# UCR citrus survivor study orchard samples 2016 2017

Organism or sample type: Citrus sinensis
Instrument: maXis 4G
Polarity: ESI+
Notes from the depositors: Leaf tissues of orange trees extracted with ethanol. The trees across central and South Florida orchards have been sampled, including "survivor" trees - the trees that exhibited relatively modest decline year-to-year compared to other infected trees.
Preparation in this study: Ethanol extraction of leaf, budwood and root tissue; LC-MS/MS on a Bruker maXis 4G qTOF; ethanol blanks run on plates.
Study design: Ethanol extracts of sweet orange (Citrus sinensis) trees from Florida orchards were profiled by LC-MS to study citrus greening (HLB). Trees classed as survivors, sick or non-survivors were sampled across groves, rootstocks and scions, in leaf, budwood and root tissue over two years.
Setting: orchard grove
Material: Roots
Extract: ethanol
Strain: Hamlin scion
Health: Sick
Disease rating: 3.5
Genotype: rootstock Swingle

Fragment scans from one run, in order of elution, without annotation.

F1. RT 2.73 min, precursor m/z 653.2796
(105.0342 15)
(209.0782 4)
(224.1075 100)
(225.1085 16)
(242.0842 3)
(242.1176 72)
(243.1211 11)
(337.1069 11)
(383.2148 3)
(409.2331 3)
(471.2375 5)
(490.1686 15)
(491.1741 6)
(492.1737 4)
(575.2519 5)

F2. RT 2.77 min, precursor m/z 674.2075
(119.0819 5)
(121.0639 13)
(138.0941 10)
(157.1034 11)
(163.0826 5)
(170.0761 5)
(183.0811 5)
(185.0941 5)
(195.0796 17)
(198.0680 9)
(212.9930 5)
(213.0917 100)
(214.0938 10)
(224.1035 5)
(357.1339 17)
(375.1469 15)
(378.2118 6)
(575.9685 6)
(630.2110 14)
(631.2196 6)
(671.2170 5)
(674.2000 41)

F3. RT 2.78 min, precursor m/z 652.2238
(105.0350 26)
(127.0404 11)
(135.1149 7)
(177.0544 35)
(185.1446 7)
(201.0559 6)
(202.0574 6)
(207.0673 13)
(209.0740 11)
(213.0578 8)
(224.1060 100)
(225.1068 9)
(242.1171 56)
(309.0735 7)
(317.0637 7)
(337.1050 26)
(355.1189 6)
(369.2169 7)
(373.1261 7)
(385.1310 13)
(489.1967 6)
(649.2109 7)

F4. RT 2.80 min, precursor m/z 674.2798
(161.1440 14)
(165.0664 11)
(195.0829 26)
(199.0747 13)
(203.0569 39)
(213.0903 100)
(241.1550 11)
(278.1494 12)
(344.0406 11)
(375.1375 19)
(376.2077 16)
(396.0504 11)
(433.9762 14)
(452.0984 12)
(460.1596 12)
(473.2305 11)
(475.2198 12)
(515.3071 14)
(519.7635 14)
(573.2587 13)
(671.2908 25)
(674.2869 29)

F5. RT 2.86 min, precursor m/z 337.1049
(133.0639 4)
(145.0204 4)
(151.0955 4)
(155.0793 5)
(177.0028 4)
(177.0546 24)
(177.1277 5)
(209.0816 4)
(218.0992 4)
(229.0895 5)
(231.0972 10)
(247.1291 4)
(258.0924 4)
(299.0998 4)
(305.0718 5)
(317.1553 4)
(318.0736 5)
(321.0853 6)
(328.9221 4)
(335.1144 5)
(335.1467 6)
(337.1035 100)

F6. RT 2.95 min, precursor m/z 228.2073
(115.0566 18)
(115.9265 35)
(116.0614 25)
(124.0916 18)
(141.0692 18)
(149.0580 16)
(155.0921 18)
(156.1449 29)
(159.0443 55)
(159.9707 16)
(163.9412 18)
(164.0889 20)
(167.0876 21)
(169.0653 18)
(175.0387 100)
(183.1543 23)
(185.9667 27)
(187.0355 49)
(189.0527 42)
(211.0780 36)
(213.0447 25)
(214.0631 85)

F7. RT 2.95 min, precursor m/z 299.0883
(118.0632 4)
(133.0637 4)
(147.0407 3)
(147.0583 4)
(159.0672 3)
(163.0395 7)
(175.0376 12)
(181.1000 6)
(184.0682 4)
(186.0534 3)
(195.0471 4)
(203.0391 6)
(209.0014 4)
(213.0736 5)
(217.1658 4)
(231.1061 4)
(233.1075 5)
(250.9460 4)
(251.0245 4)
(256.0585 4)
(284.1067 5)
(299.0900 100)

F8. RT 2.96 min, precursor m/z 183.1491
(85.0663 6)
(97.9666 9)
(100.0777 4)
(113.9625 10)
(127.9769 3)
(134.9537 5)
(140.0836 8)
(141.9574 9)
(146.0295 5)
(156.1385 100)
(159.0399 6)
(159.9689 44)
(161.0388 7)
(177.0485 5)
(179.9705 3)
(183.1470 64)

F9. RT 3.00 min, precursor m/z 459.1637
(85.0299 5)
(91.0533 5)
(117.0691 8)
(121.0300 5)
(135.0028 5)
(152.0558 6)
(161.1343 77)
(162.1360 5)
(177.1295 5)
(232.0715 33)
(233.0735 8)
(313.1400 6)
(328.1710 7)
(341.1420 6)
(350.0715 7)
(353.0049 5)
(371.0810 5)
(371.4002 5)
(392.0457 5)
(419.1367 5)
(429.1379 6)
(459.1659 100)

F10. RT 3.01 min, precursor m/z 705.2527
(161.1372 11)
(185.0899 12)
(191.1190 11)
(206.0829 12)
(229.0890 13)
(253.1065 12)
(268.1888 14)
(269.0824 21)
(311.1995 12)
(355.1178 10)
(374.1573 14)
(385.2071 11)
(417.0788 12)
(428.2714 10)
(432.1485 11)
(459.1606 100)
(460.1694 19)
(520.2268 13)
(585.7187 10)
(609.2982 14)
(643.9755 12)
(703.2721 12)

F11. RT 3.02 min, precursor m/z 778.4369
(151.0372 3)
(194.1212 3)
(207.0605 3)
(212.1468 5)
(227.0877 4)
(237.1349 5)
(245.0855 3)
(247.1011 3)
(273.0884 3)
(281.1315 3)
(306.1905 3)
(380.2338 3)
(385.1296 3)
(395.2217 3)
(456.0696 3)
(556.0963 4)
(579.3214 3)
(609.2806 3)
(671.2040 3)
(719.3573 3)
(751.4297 4)
(778.4353 100)

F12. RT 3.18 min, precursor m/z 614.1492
(130.0505 10)
(173.0611 9)
(177.0311 28)
(189.0561 27)
(201.0553 17)
(230.0379 12)
(231.0423 20)
(243.1042 8)
(247.0392 12)
(249.0369 60)
(258.0342 16)
(273.0565 100)
(274.0614 17)
(289.0544 31)
(305.0283 12)
(306.0716 8)
(451.1051 23)
(485.1049 10)
(521.1014 11)
(580.1412 25)
(596.1440 10)
(614.1464 54)

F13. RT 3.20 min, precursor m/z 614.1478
(131.0470 17)
(177.0353 42)
(179.0502 13)
(189.0529 35)
(201.0539 33)
(207.0670 37)
(229.0649 15)
(229.0827 12)
(231.0533 26)
(249.0339 43)
(269.0753 13)
(273.0589 100)
(274.0621 26)
(275.0734 12)
(289.0469 74)
(305.0314 14)
(306.0801 27)
(451.0965 15)
(512.2286 13)
(580.0826 14)
(580.1440 41)
(614.1545 66)

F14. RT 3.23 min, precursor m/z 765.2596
(383.0816 7)
(409.2064 10)
(421.2007 15)
(439.2230 9)
(440.2247 10)
(483.2096 15)
(493.1505 11)
(501.2131 14)
(537.1785 13)
(571.2012 8)
(581.1683 16)
(590.2230 9)
(617.1751 7)
(701.1552 14)
(701.2131 100)
(702.2144 33)
(703.2198 10)
(719.2285 9)
(724.2317 8)
(761.2928 15)
(762.2874 14)
(763.2944 9)

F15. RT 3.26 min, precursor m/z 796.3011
(105.0335 29)
(154.8209 4)
(178.0576 4)
(183.8257 4)
(224.1055 100)
(225.1155 19)
(242.1167 56)
(243.1155 5)
(271.0747 4)
(305.0253 4)
(323.0861 4)
(370.0096 4)
(415.1272 5)
(461.1147 4)
(472.1351 4)
(656.2451 9)
(657.2324 4)
(692.0482 4)
(692.2675 14)
(759.1719 5)
(792.2797 4)
(796.2964 12)

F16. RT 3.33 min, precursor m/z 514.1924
(148.1138 5)
(160.1125 6)
(162.1293 4)
(178.1239 3)
(192.1382 13)
(206.1169 9)
(220.1329 32)
(221.1327 5)
(266.1392 100)
(267.1375 13)
(268.1376 4)
(281.0777 3)

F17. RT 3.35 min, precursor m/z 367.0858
(175.0380 17)
(176.0450 7)
(180.0500 7)
(187.0380 21)
(187.1116 8)
(187.1503 6)
(201.0116 7)
(203.0701 100)
(204.0719 17)
(229.0869 10)
(234.9149 8)
(245.0814 64)
(245.2188 7)
(246.1003 8)
(273.1081 7)
(299.0678 7)
(327.0583 6)
(328.0564 8)
(336.1360 7)
(337.7531 10)
(345.1277 7)
(365.1505 7)

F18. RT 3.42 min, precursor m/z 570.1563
(114.0418 13)
(117.0692 7)
(131.0485 10)
(132.0556 10)
(140.0359 7)
(147.0432 30)
(162.0230 8)
(177.0346 13)
(181.0514 8)
(190.0726 8)
(226.0559 41)
(245.0551 8)
(258.0215 7)
(288.0484 8)
(337.1309 8)
(404.0946 100)
(406.0935 15)
(407.0909 8)
(552.1520 26)
(553.1513 11)
(554.1537 10)
(570.1553 17)

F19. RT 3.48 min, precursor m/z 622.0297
(122.0942 6)
(183.1225 8)
(207.0607 19)
(229.0934 6)
(276.0694 8)
(294.1126 9)
(339.1165 8)
(341.1027 6)
(349.1437 7)
(355.0560 8)
(365.1309 8)
(370.0797 16)
(371.0766 7)
(384.2560 7)
(393.9714 7)
(411.9843 7)
(450.1492 7)
(478.9727 7)
(540.0062 14)
(569.1266 7)
(604.3216 7)
(622.0329 100)

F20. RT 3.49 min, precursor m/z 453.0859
(175.0402 11)
(187.0392 14)
(203.0709 100)
(204.0723 12)
(245.0803 33)
(246.0833 5)

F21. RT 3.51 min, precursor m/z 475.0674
(175.0357 20)
(186.7980 8)
(204.0761 11)
(216.1100 8)
(229.0121 9)
(229.0559 9)
(229.0911 23)
(233.0702 7)
(245.1846 8)
(267.0593 26)
(271.1793 12)
(285.0763 11)
(286.1608 8)
(295.0800 8)
(361.3651 9)
(385.2905 11)
(429.2256 11)
(441.2260 10)
(459.2002 11)
(459.2808 13)
(473.2361 8)
(475.0666 100)

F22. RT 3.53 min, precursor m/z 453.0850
(175.0353 9)
(187.0387 19)
(194.9958 5)
(203.0711 100)
(204.0672 20)
(204.0881 8)
(211.0285 6)
(219.0125 6)
(229.1249 5)
(245.0795 54)
(246.0820 8)
(288.0867 33)
(289.0983 15)
(295.0367 5)
(333.1907 5)
(344.0314 6)
(388.1480 6)
(391.1354 6)
(412.1557 5)
(450.1394 7)
(451.1100 5)
(453.0866 6)

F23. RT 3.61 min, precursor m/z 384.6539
(127.0499 8)
(158.9843 6)
(171.0788 6)
(179.1199 6)
(207.9999 5)
(221.0585 9)
(221.0800 16)
(222.0401 6)
(223.0500 6)
(225.1300 7)
(228.1031 6)
(247.0704 6)
(282.0665 7)
(322.1173 6)
(340.0215 5)
(340.1407 7)
(363.1447 9)
(367.2717 6)
(370.6722 7)
(371.1575 5)
(383.1310 7)
(384.6566 100)

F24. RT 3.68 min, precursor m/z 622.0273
(121.1011 8)
(223.1126 16)
(224.1068 11)
(287.9383 10)
(289.9495 9)
(293.1199 9)
(299.0965 9)
(305.9605 10)
(337.1140 9)
(345.0748 10)
(375.1816 9)
(393.9676 19)
(399.1472 9)
(435.2886 13)
(438.3045 8)
(439.2572 8)
(460.1595 8)
(475.9945 15)
(479.2751 8)
(490.1555 8)
(583.3077 8)
(622.0330 100)

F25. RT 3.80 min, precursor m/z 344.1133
(145.0979 5)
(163.0763 14)
(192.9914 9)
(195.1197 5)
(218.0422 6)
(235.0658 6)
(258.0348 7)
(263.1424 5)
(272.0554 9)
(283.0505 6)
(288.0901 24)
(299.1697 6)
(300.0462 6)
(301.0602 20)
(302.0602 15)
(309.1341 8)
(316.0830 24)
(320.0267 6)
(328.9296 6)
(329.0812 17)
(330.0856 7)
(344.1155 100)

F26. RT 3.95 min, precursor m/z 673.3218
(127.0728 20)
(131.0784 19)
(183.1153 18)
(191.1033 15)
(197.1380 28)
(211.1475 22)
(248.1555 16)
(283.1655 27)
(325.2173 82)
(326.2212 19)
(365.2488 19)
(393.2374 18)
(429.2204 28)
(447.2720 23)
(465.3051 57)
(466.3147 22)
(533.2328 100)
(534.2394 24)
(551.3024 16)
(569.3141 28)
(632.1704 15)
(673.3259 24)

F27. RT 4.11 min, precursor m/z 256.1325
(80.9456 20)
(151.1016 23)
(155.0732 21)
(164.0517 21)
(173.0512 18)
(177.0391 17)
(184.0807 18)
(202.0287 20)
(205.0010 21)
(205.0507 31)
(209.0819 33)
(224.1081 76)
(226.0835 52)
(227.0358 21)
(227.0727 36)
(229.0497 96)
(229.0897 33)
(231.0628 27)
(231.0982 24)
(233.0537 23)
(250.9403 21)
(256.1291 100)

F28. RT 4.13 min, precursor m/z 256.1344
(81.0718 19)
(160.0397 22)
(161.1325 22)
(163.0405 23)
(177.0046 22)
(185.0980 27)
(189.0530 25)
(202.0625 19)
(205.0522 100)
(207.1094 24)
(209.0859 23)
(214.0457 23)
(221.0494 22)
(223.0625 24)
(225.0569 27)
(226.0750 21)
(229.0515 92)
(232.9329 28)
(243.0639 28)
(244.0772 26)
(246.0694 21)
(256.1368 69)

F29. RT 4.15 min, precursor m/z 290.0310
(84.9603 4)
(90.9804 4)
(129.0481 4)
(146.0085 3)
(158.0629 4)
(160.0486 5)
(178.0488 4)
(179.0556 4)
(184.0399 4)
(188.0503 4)
(189.9633 6)
(201.0502 3)
(206.0299 4)
(229.0871 7)
(229.1111 4)
(242.0872 4)
(256.9631 4)
(270.0228 29)
(272.0187 14)
(288.0363 25)
(288.0844 10)
(290.0284 100)

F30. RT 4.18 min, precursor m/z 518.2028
(105.0338 45)
(106.0356 4)
(163.1100 3)
(176.9978 4)
(213.0367 3)
(224.1074 100)
(225.1078 21)
(242.1189 54)
(243.1196 15)
(260.0978 3)
(274.1038 4)
(356.1102 3)
(408.1107 3)

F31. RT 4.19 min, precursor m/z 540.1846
(105.0337 3)
(148.0467 3)
(163.0695 2)
(176.1266 3)
(184.0417 3)
(207.0636 4)
(216.1301 3)
(281.0781 7)
(309.1382 3)
(310.0431 2)
(317.0546 4)
(317.0861 24)
(356.2130 3)
(395.4688 2)
(474.0738 2)
(492.8768 3)
(498.4919 2)
(498.5166 3)
(507.4848 5)
(518.9888 3)
(538.2092 3)
(540.1826 100)

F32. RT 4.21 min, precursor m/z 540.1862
(173.0957 10)
(187.1538 15)
(242.0853 9)
(251.0727 10)
(273.1168 9)
(281.0805 14)
(288.0902 9)
(310.0661 9)
(319.0946 14)
(334.1219 13)
(366.0614 14)
(389.6808 12)
(398.6955 12)
(404.4895 21)
(465.2056 11)
(498.4901 13)
(507.4936 27)
(508.2120 9)
(509.4809 12)
(519.1300 13)
(537.1786 9)
(540.1837 100)

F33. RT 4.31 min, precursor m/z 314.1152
(97.9539 9)
(97.9866 11)
(105.0324 12)
(135.0847 8)
(145.0598 12)
(149.0595 100)
(150.0624 11)
(171.0900 16)
(206.0754 15)
(208.1188 11)
(214.9178 9)
(215.1087 8)
(227.0735 10)
(267.1011 13)
(268.1392 9)
(273.0957 11)
(277.1104 8)
(291.1008 11)
(297.0282 12)
(299.1246 9)
(303.0908 10)
(312.1174 9)

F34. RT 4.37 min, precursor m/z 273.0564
(105.0260 6)
(148.0749 9)
(166.9109 6)
(168.0414 12)
(168.0527 11)
(180.8675 9)
(183.0754 7)
(188.0705 14)
(200.7935 10)
(202.0834 16)
(203.0993 19)
(214.0574 8)
(222.0844 11)
(226.0909 6)
(228.0730 9)
(230.1009 6)
(257.0698 100)
(258.0727 17)
(258.1503 7)
(259.0666 6)
(261.1136 10)
(273.0587 28)

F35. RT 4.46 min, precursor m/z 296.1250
(81.0310 20)
(143.0795 49)
(175.0392 30)
(179.0819 39)
(185.0894 31)
(189.1088 38)
(220.0969 57)
(232.0920 23)
(241.1971 39)
(250.9398 100)
(251.0688 34)
(253.0847 41)
(257.0687 46)
(257.2435 41)
(260.0989 52)
(261.1745 43)
(268.8970 56)
(283.0737 52)
(294.1188 95)

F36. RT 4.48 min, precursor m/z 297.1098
(127.0712 8)
(154.9480 6)
(158.9232 6)
(175.0386 3)
(186.0382 2)
(199.0364 2)
(205.0839 3)
(229.0821 3)
(236.8492 7)
(238.1606 5)
(242.0020 4)
(242.1941 4)
(244.0788 6)
(250.9385 4)
(257.0844 5)
(295.1698 4)
(297.1092 100)

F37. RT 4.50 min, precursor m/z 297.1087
(135.0660 4)
(141.0261 6)
(148.0460 6)
(163.0399 7)
(170.0636 6)
(177.1644 5)
(194.0967 8)
(203.0616 6)
(212.1091 6)
(218.0786 6)
(229.1203 8)
(231.1033 5)
(241.0217 6)
(244.0358 5)
(250.1192 5)
(253.0751 4)
(256.0768 10)
(279.2415 4)
(297.1091 100)

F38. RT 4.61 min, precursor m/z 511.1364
(145.1037 4)
(157.1270 4)
(200.0661 4)
(202.8654 5)
(228.0830 7)
(259.1016 6)
(266.0702 7)
(266.9792 6)
(267.0626 100)
(275.0660 5)
(281.0756 7)
(285.0740 27)
(286.0685 7)
(300.1181 4)
(320.0412 5)
(329.1231 4)
(388.0882 5)
(406.8116 4)
(414.6942 6)
(442.2441 5)
(501.5802 5)
(511.1299 19)

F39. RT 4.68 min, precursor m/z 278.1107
(83.0511 8)
(113.0581 24)
(115.0761 5)
(121.0280 43)
(122.0126 7)
(148.0363 9)
(149.0229 8)
(151.0074 6)
(151.0376 7)
(159.0763 5)
(166.0498 100)
(166.0842 10)
(167.0584 7)
(176.9966 5)
(177.0631 6)
(201.0587 5)
(220.1377 6)
(220.1757 7)
(225.0130 7)
(235.9503 6)
(248.0900 6)
(259.0992 5)

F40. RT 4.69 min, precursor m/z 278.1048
(95.0477 10)
(113.0553 19)
(121.0228 12)
(148.0197 11)
(152.9570 12)
(166.0103 9)
(166.0509 100)
(167.0493 32)
(173.0556 21)
(195.9264 8)
(203.0318 8)
(213.0623 7)
(214.9621 9)
(218.0772 14)
(230.0596 8)
(230.0900 8)
(232.0389 11)
(246.1075 8)
(254.9455 11)
(263.0636 10)
(278.1055 64)

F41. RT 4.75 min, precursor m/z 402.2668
(97.1043 5)
(109.0978 6)
(119.0134 13)
(119.0851 4)
(121.0972 11)
(122.1026 4)
(131.0487 5)
(137.0265 100)
(139.0385 5)
(147.1166 6)
(149.1309 5)
(161.1231 4)
(203.0675 4)
(203.1789 20)
(248.0528 4)
(263.1533 4)
(263.8527 4)
(265.1378 4)
(365.2256 5)
(371.8333 5)
(374.1232 6)
(389.1027 5)

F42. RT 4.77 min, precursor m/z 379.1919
(95.0111 8)
(113.0613 12)
(159.0093 100)
(161.0003 27)
(161.0663 8)
(165.0521 10)
(175.0382 8)
(176.0426 10)
(194.0376 13)
(203.0333 8)
(211.0761 8)
(212.0883 9)
(243.1291 9)
(258.0958 11)
(270.0009 8)
(278.1570 10)
(283.0985 9)
(292.0703 8)
(295.1825 12)
(312.0290 10)
(313.1424 10)
(379.1894 36)

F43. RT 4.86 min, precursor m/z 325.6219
(137.0958 24)
(191.0464 22)
(192.9976 31)
(198.0583 32)
(200.0450 23)
(223.0235 23)
(230.0939 28)
(239.0704 32)
(241.0591 23)
(247.0738 25)
(250.0339 28)
(255.0649 32)
(255.0934 36)
(265.0135 22)
(269.1247 27)
(271.0935 100)
(280.0892 21)
(282.0949 26)
(285.1104 63)
(293.0760 22)
(297.1158 48)
(302.1047 29)

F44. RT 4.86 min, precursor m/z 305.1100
(134.0626 5)
(146.0665 6)
(149.0264 6)
(160.0528 5)
(184.0797 6)
(213.1275 5)
(229.0749 5)
(230.0746 5)
(231.0894 5)
(241.0551 5)
(259.0897 34)
(260.1021 8)
(267.1018 5)
(273.0578 11)
(282.0976 23)
(287.0699 12)
(288.0820 64)
(289.0830 22)
(291.1035 7)
(291.8378 5)
(302.0854 7)
(303.1045 100)

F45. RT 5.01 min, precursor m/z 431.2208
(107.0873 18)
(125.9494 16)
(128.0634 15)
(141.0712 29)
(145.0661 20)
(185.0944 15)
(189.0898 14)
(196.1078 15)
(197.0836 21)
(199.1111 100)
(200.1094 31)
(201.1265 24)
(208.0918 22)
(229.0250 16)
(253.1245 18)
(281.1143 19)
(283.1180 15)
(316.0858 16)
(349.1447 15)
(379.0721 15)
(388.1177 19)
(411.2021 15)

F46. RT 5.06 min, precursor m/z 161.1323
(81.0703 12)
(105.0690 35)
(135.9490 12)
(141.9622 23)
(161.1308 100)

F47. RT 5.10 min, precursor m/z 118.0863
(116.9733 9)
(117.9635 7)
(118.0865 100)

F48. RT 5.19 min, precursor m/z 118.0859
(97.4824 14)
(118.0862 100)

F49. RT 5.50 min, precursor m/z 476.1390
(175.0385 6)
(229.0864 100)
(230.0897 12)
(251.0682 96)
(252.0720 7)
(257.0619 4)
(266.0719 13)
(269.0782 31)
(275.0753 5)
(303.0536 3)
(371.1054 18)
(380.1105 8)
(476.1358 4)

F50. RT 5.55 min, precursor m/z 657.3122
(121.0657 1)
(187.0980 2)
(209.0784 1)
(227.0900 3)
(227.1322 1)
(245.1351 2)
(246.1372 3)
(267.1189 2)
(340.1400 1)
(392.1764 1)
(413.1757 15)
(414.2000 1)
(422.8893 1)
(453.2091 7)
(454.2124 3)
(476.2190 1)
(478.0967 1)
(537.2037 1)
(540.6898 1)
(620.3295 1)
(654.3513 1)
(657.3105 100)

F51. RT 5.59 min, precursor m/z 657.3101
(137.0647 1)
(141.0916 2)
(169.0909 3)
(174.0604 1)
(187.0952 2)
(188.1023 2)
(201.1559 1)
(227.0877 6)
(242.1115 2)
(245.1423 5)
(303.0541 2)
(313.0994 1)
(337.1033 1)
(413.1785 21)
(414.1828 3)
(415.0951 1)
(415.1751 3)
(432.2257 1)
(453.2084 8)
(454.2083 3)
(641.0091 1)
(657.3105 100)

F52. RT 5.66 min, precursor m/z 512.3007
(181.0932 7)
(250.9412 5)
(251.0674 12)
(254.1187 6)
(262.1764 4)
(281.0787 19)
(282.0768 7)
(282.1112 5)
(284.0969 6)
(285.1119 7)
(299.0939 13)
(327.7779 5)
(337.1451 6)
(342.1514 6)
(385.0349 5)
(387.1067 5)
(391.1012 5)
(468.9844 7)
(492.2090 5)
(496.2518 5)
(509.2264 6)
(512.2999 100)

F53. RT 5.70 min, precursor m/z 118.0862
(105.5152 21)
(118.0870 100)

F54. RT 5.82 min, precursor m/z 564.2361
(227.0706 3)
(259.0970 37)
(260.1002 7)
(281.0784 33)
(282.0824 4)
(299.0892 10)
(304.1555 9)
(306.1466 100)
(307.1484 19)
(324.1530 5)

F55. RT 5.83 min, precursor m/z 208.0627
(146.0331 19)
(146.9601 17)
(147.0275 18)
(165.0192 22)
(167.0377 22)
(167.0746 19)
(168.0800 21)
(170.0274 22)
(176.0439 76)
(178.0991 19)
(180.0784 21)
(181.0746 25)
(184.0495 18)
(185.0065 27)
(185.0486 100)
(191.1627 14)
(193.0862 29)
(194.0514 93)
(195.0898 23)
(205.7677 19)
(206.0610 17)
(208.0605 56)

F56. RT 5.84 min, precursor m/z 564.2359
(244.0776 4)
(259.0964 34)
(260.1022 5)
(266.1571 4)
(281.0780 25)
(282.0813 8)
(299.0905 16)
(304.1533 7)
(306.1466 100)
(307.1486 19)
(308.1593 3)
(318.0923 4)
(324.1590 6)
(337.1000 4)

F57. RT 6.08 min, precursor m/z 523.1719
(265.0835 100)
(266.0874 13)
(281.0788 21)
(282.0822 3)
(299.0897 6)

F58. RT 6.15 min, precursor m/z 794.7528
(281.0790 100)
(282.0814 12)
(299.0890 26)
(300.0945 3)
(536.1607 5)
(536.6594 5)
(539.1686 35)
(540.1750 9)

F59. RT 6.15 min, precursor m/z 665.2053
(125.0953 22)
(171.0790 18)
(203.1866 20)
(217.0511 18)
(238.0936 18)
(259.0983 68)
(280.8999 19)
(296.0833 31)
(315.0551 25)
(337.1039 29)
(405.1221 17)
(409.1638 21)
(411.0270 20)
(416.1243 68)
(425.1252 33)
(471.1393 17)
(518.2303 17)
(536.1058 17)
(536.1587 100)
(536.6670 91)
(537.1744 38)
(566.1441 17)

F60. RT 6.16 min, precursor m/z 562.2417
(81.0311 10)
(83.0110 4)
(187.0264 3)
(189.0539 5)
(203.1854 3)
(205.0532 7)
(243.1714 19)
(244.1787 8)
(259.0966 100)
(260.0985 21)
(282.0822 3)
(303.1937 81)
(304.1322 10)
(304.1576 29)
(304.1969 10)
(305.1581 3)
